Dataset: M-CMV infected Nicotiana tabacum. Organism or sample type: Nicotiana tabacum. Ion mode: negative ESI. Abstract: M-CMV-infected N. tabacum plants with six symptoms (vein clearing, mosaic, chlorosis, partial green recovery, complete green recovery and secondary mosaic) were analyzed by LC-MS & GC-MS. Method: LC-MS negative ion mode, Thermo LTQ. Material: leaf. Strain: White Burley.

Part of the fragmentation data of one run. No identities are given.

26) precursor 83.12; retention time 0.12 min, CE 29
mz=82.78 int=100
mz=81.86 int=2

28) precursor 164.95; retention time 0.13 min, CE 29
mz=136.91 int=100
mz=101.82 int=87
mz=120.85 int=69
mz=148.84 int=62
mz=164.82 int=36
mz=146.81 int=29
mz=135.96 int=28
mz=73.88 int=22
mz=74.72 int=21
mz=92.91 int=20
mz=132.91 int=19
mz=75.86 int=17
mz=121.91 int=15
mz=102.92 int=14
mz=100.91 int=11
mz=60.64 int=10
mz=86.79 int=9
mz=119.94 int=9

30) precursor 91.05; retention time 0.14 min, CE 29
mz=90.67 int=100
mz=90.01 int=12

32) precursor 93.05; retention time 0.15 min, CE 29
mz=92.78 int=100
mz=72.90 int=1
mz=73.92 int=1

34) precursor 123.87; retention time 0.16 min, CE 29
mz=61.78 int=100
mz=79.75 int=63
mz=123.82 int=47
mz=79.10 int=21
mz=104.11 int=11
mz=59.74 int=11
mz=104.88 int=7
mz=91.90 int=4
mz=77.30 int=3
mz=105.75 int=3
mz=95.73 int=2

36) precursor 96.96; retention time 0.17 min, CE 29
mz=96.74 int=100
mz=52.59 int=3

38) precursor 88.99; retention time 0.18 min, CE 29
mz=88.78 int=100
mz=87.78 int=10

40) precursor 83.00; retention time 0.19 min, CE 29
mz=82.75 int=100
mz=82.11 int=4

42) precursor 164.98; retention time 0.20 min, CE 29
mz=136.87 int=100
mz=120.81 int=82
mz=101.90 int=75
mz=148.87 int=56
mz=165.00 int=41
mz=132.88 int=38
mz=73.83 int=24
mz=101.13 int=22
mz=146.89 int=20
mz=74.93 int=20
mz=102.68 int=19
mz=121.83 int=16
mz=135.83 int=15
mz=148.19 int=11
mz=86.80 int=11
mz=133.73 int=10
mz=99.81 int=9
mz=75.92 int=9

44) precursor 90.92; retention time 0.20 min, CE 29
mz=90.84 int=100
mz=89.89 int=9

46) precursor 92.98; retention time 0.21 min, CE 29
mz=92.85 int=100
mz=72.92 int=1
mz=58.91 int=1

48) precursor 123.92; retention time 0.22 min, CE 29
mz=61.72 int=100
mz=79.58 int=94
mz=123.94 int=32
mz=104.93 int=7
mz=92.04 int=4
mz=60.57 int=3
mz=106.03 int=3
mz=103.88 int=2

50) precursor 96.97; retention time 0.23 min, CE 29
mz=96.75 int=100
mz=52.79 int=4

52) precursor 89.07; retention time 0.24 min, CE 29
mz=88.70 int=100
mz=70.89 int=1
mz=60.93 int=1

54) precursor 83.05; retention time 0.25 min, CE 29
mz=82.83 int=100

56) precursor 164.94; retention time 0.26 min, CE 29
mz=136.78 int=100
mz=101.80 int=75
mz=148.62 int=51
mz=120.87 int=44
mz=165.02 int=29
mz=102.93 int=23
mz=147.07 int=22
mz=132.75 int=19
mz=135.85 int=19
mz=73.86 int=18
mz=100.84 int=15
mz=74.82 int=14
mz=92.88 int=13
mz=86.81 int=11
mz=117.71 int=7
mz=131.64 int=7
mz=134.79 int=7
mz=75.77 int=6

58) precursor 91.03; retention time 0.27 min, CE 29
mz=90.75 int=100
mz=89.33 int=1

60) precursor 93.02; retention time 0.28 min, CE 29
mz=92.65 int=100
mz=72.93 int=1

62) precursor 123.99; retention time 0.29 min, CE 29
mz=61.62 int=100
mz=79.61 int=87
mz=123.88 int=43
mz=104.83 int=8
mz=59.81 int=5
mz=91.90 int=3
mz=80.90 int=3
mz=103.90 int=2

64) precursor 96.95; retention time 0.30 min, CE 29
mz=96.79 int=100
mz=52.72 int=4

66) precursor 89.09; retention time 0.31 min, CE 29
mz=88.73 int=100
mz=70.90 int=1

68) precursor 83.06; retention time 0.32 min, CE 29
mz=82.73 int=100
mz=81.82 int=3

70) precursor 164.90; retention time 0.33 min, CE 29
mz=148.98 int=100
mz=120.65 int=96
mz=136.90 int=93
mz=101.77 int=72
mz=164.89 int=65
mz=136.05 int=42
mz=147.00 int=42
mz=73.91 int=29
mz=100.85 int=26
mz=133.08 int=26
mz=86.82 int=20
mz=92.89 int=18
mz=145.76 int=15
mz=74.88 int=13
mz=131.89 int=12
mz=150.02 int=12
mz=102.83 int=11
mz=60.09 int=11

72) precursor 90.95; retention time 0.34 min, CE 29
mz=90.75 int=100
mz=89.89 int=7

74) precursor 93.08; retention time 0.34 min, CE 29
mz=92.79 int=100

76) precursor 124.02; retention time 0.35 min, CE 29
mz=61.69 int=100
mz=79.56 int=98
mz=123.83 int=49
mz=104.83 int=10
mz=59.58 int=10
mz=92.90 int=3

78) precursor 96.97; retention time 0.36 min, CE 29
mz=96.67 int=100
mz=52.61 int=4

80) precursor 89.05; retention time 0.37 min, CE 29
mz=88.77 int=100
mz=87.85 int=9

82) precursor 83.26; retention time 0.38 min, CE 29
mz=82.72 int=100
mz=83.75 int=6

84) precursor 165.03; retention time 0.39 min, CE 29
mz=101.82 int=100
mz=148.91 int=86
mz=136.96 int=85
mz=120.90 int=79
mz=73.87 int=36
mz=132.89 int=33
mz=102.75 int=31
mz=146.94 int=31
mz=135.78 int=28
mz=165.08 int=26
mz=74.84 int=23
mz=100.84 int=17
mz=86.84 int=15
mz=121.84 int=15
mz=148.20 int=15
mz=118.85 int=14
mz=131.78 int=14
mz=117.53 int=13
